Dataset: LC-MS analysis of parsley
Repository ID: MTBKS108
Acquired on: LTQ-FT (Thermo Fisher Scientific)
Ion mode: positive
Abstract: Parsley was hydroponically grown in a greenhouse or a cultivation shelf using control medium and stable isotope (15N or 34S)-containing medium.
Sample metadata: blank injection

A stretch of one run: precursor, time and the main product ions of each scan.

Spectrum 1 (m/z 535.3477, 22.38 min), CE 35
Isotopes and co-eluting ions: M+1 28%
267.0582; 12,
281.0694; 44,
298.3417; 4,
519.1895; 100

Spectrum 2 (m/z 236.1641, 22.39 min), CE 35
151.0165; 10,
165.9640; 100

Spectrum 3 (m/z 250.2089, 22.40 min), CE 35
114.9893; 10,
117.1409; 6,
136.0519; 8,
173.0681; 20,
173.9901; 31,
180.1365; 6,
190.8752; 5,
193.0288; 6,
204.0434; 18,
208.9017; 100,
226.7473; 18,
232.0934; 10,
234.0604; 16,
234.9454; 7

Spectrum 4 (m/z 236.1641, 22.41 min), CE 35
151.0829; 10,
165.9768; 100

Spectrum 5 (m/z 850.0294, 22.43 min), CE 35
831.8046; 100

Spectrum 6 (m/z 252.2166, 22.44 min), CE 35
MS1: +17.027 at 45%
196.0944; 7,
207.0990; 100,
210.9563; 32,
228.9167; 7,
233.9064; 45,
235.0285; 17,
236.0446; 4

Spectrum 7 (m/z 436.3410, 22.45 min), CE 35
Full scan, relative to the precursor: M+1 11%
390.9266; 100

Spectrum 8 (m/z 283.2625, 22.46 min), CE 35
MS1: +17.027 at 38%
80.8980; 5,
92.9722; 5,
94.9777; 23,
97.0328; 4,
106.9859; 8,
109.0143; 17,
111.0462; 4,
121.0480; 10,
122.9795; 9,
135.1410; 25,
137.1742; 6,
149.0778; 15,
163.2012; 6,
165.0263; 7,
177.0553; 9,
191.2429; 8,
213.0706; 9,
239.1316; 5,
241.2559; 21,
247.2930; 48,
265.1867; 100,
267.0609; 9

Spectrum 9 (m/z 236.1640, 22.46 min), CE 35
151.0810; 9,
166.0711; 100

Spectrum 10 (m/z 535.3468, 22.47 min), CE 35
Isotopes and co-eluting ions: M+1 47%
267.0171; 10,
281.1553; 44,
519.3582; 100

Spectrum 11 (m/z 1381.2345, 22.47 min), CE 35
1334.2462; 100

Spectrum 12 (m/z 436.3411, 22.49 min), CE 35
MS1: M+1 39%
149.0022; 5,
390.4737; 9,
391.1435; 100

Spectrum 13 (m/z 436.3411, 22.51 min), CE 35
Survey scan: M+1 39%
390.9530; 20,
392.1188; 100

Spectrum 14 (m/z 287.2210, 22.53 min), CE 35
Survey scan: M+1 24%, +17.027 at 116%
110.9758; 13,
121.0308; 5,
125.0843; 7,
146.9649; 5,
162.9548; 29,
174.9760; 56,
176.1079; 12,
177.0831; 4,
187.0500; 5,
189.0043; 12,
197.8538; 10,
198.9855; 44,
201.1480; 14,
203.0615; 25,
212.1669; 6,
213.2271; 11,
222.9601; 12,
224.9283; 44,
231.0261; 8,
241.0594; 22,
243.2589; 14,
245.9762; 25,
265.8790; 12,
269.2510; 65,
270.9809; 100,
272.0419; 29,
273.9745; 4

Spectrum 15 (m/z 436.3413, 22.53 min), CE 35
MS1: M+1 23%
391.1233; 100

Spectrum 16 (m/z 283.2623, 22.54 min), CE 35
94.9386; 15,
97.0430; 5,
109.0214; 16,
121.0344; 9,
123.1432; 10,
135.0134; 19,
149.0740; 14,
151.1466; 5,
163.1925; 9,
177.2225; 8,
191.1776; 8,
227.1607; 4,
237.1400; 7,
241.1637; 7,
247.2343; 43,
265.2020; 100,
266.8428; 11

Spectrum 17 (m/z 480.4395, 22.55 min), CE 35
288.9631; 17,
372.9026; 39,
420.9170; 31,
434.9297; 49,
436.3125; 26,
451.2667; 49,
452.7077; 13,
463.0871; 100

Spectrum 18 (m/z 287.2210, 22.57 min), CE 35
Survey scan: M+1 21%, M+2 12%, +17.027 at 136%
125.0557; 19,
161.0293; 16,
163.0409; 15,
174.9218; 19,
186.8976; 15,
189.0170; 5,
199.1092; 24,
200.9999; 8,
203.1728; 4,
211.2254; 6,
215.2274; 8,
222.9836; 22,
225.0762; 33,
227.1674; 7,
231.0388; 19,
241.0627; 16,
243.1625; 8,
244.2274; 6,
244.9762; 6,
250.9423; 5,
255.0388; 5,
264.8929; 5,
269.1724; 100,
270.0491; 5,
271.0735; 24,
272.0228; 28

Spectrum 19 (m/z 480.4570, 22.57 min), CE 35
281.9776; 16,
297.8351; 24,
423.8080; 27,
431.9574; 40,
433.7208; 100,
439.1621; 21,
461.8688; 77,
463.0479; 83

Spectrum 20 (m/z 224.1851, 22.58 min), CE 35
182.9469; 54,
205.9512; 11,
207.1004; 100,
208.0447; 37

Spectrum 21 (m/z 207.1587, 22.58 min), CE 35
88.9127; 24,
133.0334; 50,
145.0210; 26,
151.0347; 100,
189.0226; 10,
191.0448; 5

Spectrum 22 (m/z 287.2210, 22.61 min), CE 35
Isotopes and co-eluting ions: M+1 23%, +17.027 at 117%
111.0565; 17,
120.9727; 10,
148.9563; 29,
161.1906; 4,
163.0841; 7,
175.0203; 63,
177.1376; 12,
178.9245; 5,
186.9090; 13,
188.9405; 7,
199.1425; 31,
201.9663; 9,
203.0440; 9,
209.0649; 14,
222.9061; 19,
225.0615; 60,
231.2934; 33,
241.1135; 4,
242.1111; 18,
242.9363; 16,
245.8720; 30,
251.2195; 5,
269.2423; 100,
270.0900; 27,
270.9875; 40,
271.9208; 6,
272.9891; 14,
284.2520; 5

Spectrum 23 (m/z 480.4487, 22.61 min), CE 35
236.9824; 21,
288.2586; 21,
350.9229; 34,
420.2244; 34,
451.9361; 43,
452.6992; 28,
461.9956; 53,
463.1137; 100

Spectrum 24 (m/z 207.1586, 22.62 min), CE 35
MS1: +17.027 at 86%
88.9005; 25,
132.9868; 43,
145.0667; 36,
151.1051; 100,
189.0341; 9,
191.0851; 5

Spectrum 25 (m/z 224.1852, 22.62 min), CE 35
164.9837; 4,
177.9453; 5,
183.0048; 69,
206.1809; 15,
207.0790; 100,
208.0595; 52

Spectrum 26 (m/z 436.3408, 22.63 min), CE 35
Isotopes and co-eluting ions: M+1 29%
390.9809; 10,
392.0873; 100

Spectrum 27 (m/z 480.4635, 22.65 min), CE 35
329.2743; 19,
351.6797; 58,
365.1614; 21,
366.9527; 41,
367.8903; 23,
381.7455; 67,
396.1583; 61,
435.8932; 30,
439.8958; 44,
463.9037; 50,
470.8729; 100

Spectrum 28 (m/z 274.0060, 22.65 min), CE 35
81.9201; 21,
93.0721; 30,
109.0314; 15,
116.0682; 12,
134.9666; 16,
147.1147; 53,
161.1457; 35,
163.0279; 50,
164.1890; 11,
175.0737; 19,
176.2206; 19,
186.9843; 27,
189.1476; 59,
201.2031; 11,
201.8835; 11,
203.2437; 59,
215.0302; 28,
215.9955; 25,
217.2206; 100,
218.2150; 43,
232.8497; 71,
244.1352; 30,
244.9096; 19,
245.9348; 20,
250.8023; 34,
255.2200; 83,
256.1379; 62,
257.1530; 33

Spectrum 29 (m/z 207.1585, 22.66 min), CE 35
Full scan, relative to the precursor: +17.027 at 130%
88.8969; 21,
132.9770; 47,
144.9955; 32,
151.0032; 100,
189.0535; 15

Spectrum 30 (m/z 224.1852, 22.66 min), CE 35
165.0854; 5,
178.0055; 5,
182.8771; 70,
207.0739; 100,
208.0209; 47

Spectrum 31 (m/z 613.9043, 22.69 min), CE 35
426.1988; 27,
509.8719; 25,
554.4642; 41,
557.0710; 40,
596.0563; 100,
599.2897; 43

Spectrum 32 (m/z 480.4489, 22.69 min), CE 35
255.1917; 36,
434.1129; 43,
435.1319; 100,
439.0434; 56,
439.7936; 76,
442.0648; 29,
463.0841; 65

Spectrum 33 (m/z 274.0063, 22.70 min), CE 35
94.9425; 13,
107.0526; 8,
109.0408; 42,
124.0076; 18,
126.0527; 18,
135.0938; 41,
137.1104; 16,
149.0874; 41,
163.9928; 10,
165.1024; 11,
173.1750; 56,
177.1987; 20,
178.1129; 19,
191.0971; 15,
201.2450; 14,
202.9518; 100,
214.9091; 26,
217.2061; 66,
218.2231; 14,
227.9040; 26,
230.0254; 20,
230.9808; 24,
232.8694; 26,
242.1817; 8,
245.1366; 16,
256.1838; 73,
257.0234; 70,
258.2224; 10

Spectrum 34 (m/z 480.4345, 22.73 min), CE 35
382.2997; 33,
395.6663; 31,
434.0134; 46,
434.9978; 22,
436.8439; 64,
439.7015; 51,
444.4151; 40,
452.7719; 67,
461.7270; 100,
462.7055; 76,
463.8658; 36

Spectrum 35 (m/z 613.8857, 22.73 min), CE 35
223.1623; 43,
358.1147; 32,
497.7667; 24,
567.4373; 32,
568.8001; 68,
570.7861; 18,
583.7096; 32,
597.1241; 100

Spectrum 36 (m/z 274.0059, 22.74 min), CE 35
120.9663; 15,
131.0539; 21,
143.0395; 18,
145.1587; 16,
148.0544; 11,
159.1319; 24,
161.0554; 22,
162.9569; 100,
165.1079; 39,
175.2218; 13,
177.1781; 20,
187.1493; 15,
189.0874; 14,
191.2274; 14,
191.9978; 14,
201.1283; 44,
203.1349; 12,
203.9654; 13,
214.9541; 59,
217.0554; 18,
228.1424; 40,
229.0548; 31,
243.1297; 21,
245.0762; 51,
250.7452; 18,
254.1030; 12,
255.2521; 72,
256.1680; 95

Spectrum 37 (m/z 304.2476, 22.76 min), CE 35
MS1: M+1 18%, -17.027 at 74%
199.0000; 10,
262.9707; 20,
285.8145; 12,
286.7623; 100,
287.9197; 7

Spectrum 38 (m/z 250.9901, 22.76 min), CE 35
117.0761; 4,
174.9319; 7,
205.0846; 5,
232.9233; 100

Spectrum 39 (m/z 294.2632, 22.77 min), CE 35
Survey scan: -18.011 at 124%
249.1324; 100,
276.1838; 9

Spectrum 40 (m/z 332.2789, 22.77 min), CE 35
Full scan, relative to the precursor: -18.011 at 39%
171.9462; 7,
199.1853; 8,
223.1930; 24,
251.1953; 23,
253.1395; 9,
256.0430; 23,
269.3185; 14,
270.1948; 21,
272.8914; 26,
273.9673; 7,
276.0019; 9,
286.1546; 11,
290.8478; 16,
291.8352; 7,
296.8790; 7,
309.1970; 8,
313.9630; 100,
314.6870; 26

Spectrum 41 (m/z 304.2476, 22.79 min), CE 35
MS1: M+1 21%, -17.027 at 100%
199.1420; 8,
258.1552; 7,
263.0544; 9,
285.9982; 12,
286.7990; 100

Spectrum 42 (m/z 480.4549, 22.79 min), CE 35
267.0547; 14,
382.8805; 34,
386.0691; 29,
400.9119; 15,
419.9105; 11,
437.8562; 10,
438.9842; 20,
444.2321; 21,
461.4865; 100,
462.8814; 32,
463.5222; 24,
465.0487; 22

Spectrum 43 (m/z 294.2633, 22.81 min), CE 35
249.1204; 100,
276.0878; 5

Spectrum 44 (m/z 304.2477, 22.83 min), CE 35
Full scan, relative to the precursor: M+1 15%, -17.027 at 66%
199.0934; 15,
228.2597; 4,
258.2665; 4,
262.8518; 23,
280.7031; 5,
286.0103; 39,
286.7922; 100

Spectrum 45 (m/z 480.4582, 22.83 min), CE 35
349.9821; 20,
416.7261; 16,
421.0370; 25,
427.7109; 16,
433.9700; 43,
438.0448; 46,
438.7228; 74,
439.3687; 23,
442.9799; 67,
461.8596; 53,
462.8722; 100,
464.7537; 49,
465.8397; 13

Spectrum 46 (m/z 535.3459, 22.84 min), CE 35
265.2426; 5,
267.1627; 14,
281.1240; 69,
519.1645; 100

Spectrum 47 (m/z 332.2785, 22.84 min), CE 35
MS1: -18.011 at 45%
172.2169; 7,
206.1074; 9,
213.1080; 13,
221.1837; 8,
228.2182; 4,
228.9106; 12,
240.1547; 7,
253.0673; 8,
254.0168; 19,
256.1057; 6,
276.0608; 6,
285.8239; 15,
287.2224; 14,
290.9333; 40,
303.9738; 18,
308.9755; 19,
313.9630; 100,
314.7603; 39,
316.8579; 6

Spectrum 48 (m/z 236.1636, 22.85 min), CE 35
150.9766; 8,
166.0274; 100

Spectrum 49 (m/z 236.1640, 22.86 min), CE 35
150.9955; 10,
165.9819; 100

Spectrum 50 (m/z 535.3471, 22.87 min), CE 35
267.0599; 11,
281.1729; 40,
516.7952; 4,
519.2517; 100

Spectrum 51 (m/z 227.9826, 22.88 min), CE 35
186.9570; 100,
191.1454; 13,
209.1650; 13,
210.2503; 15,
211.1281; 4
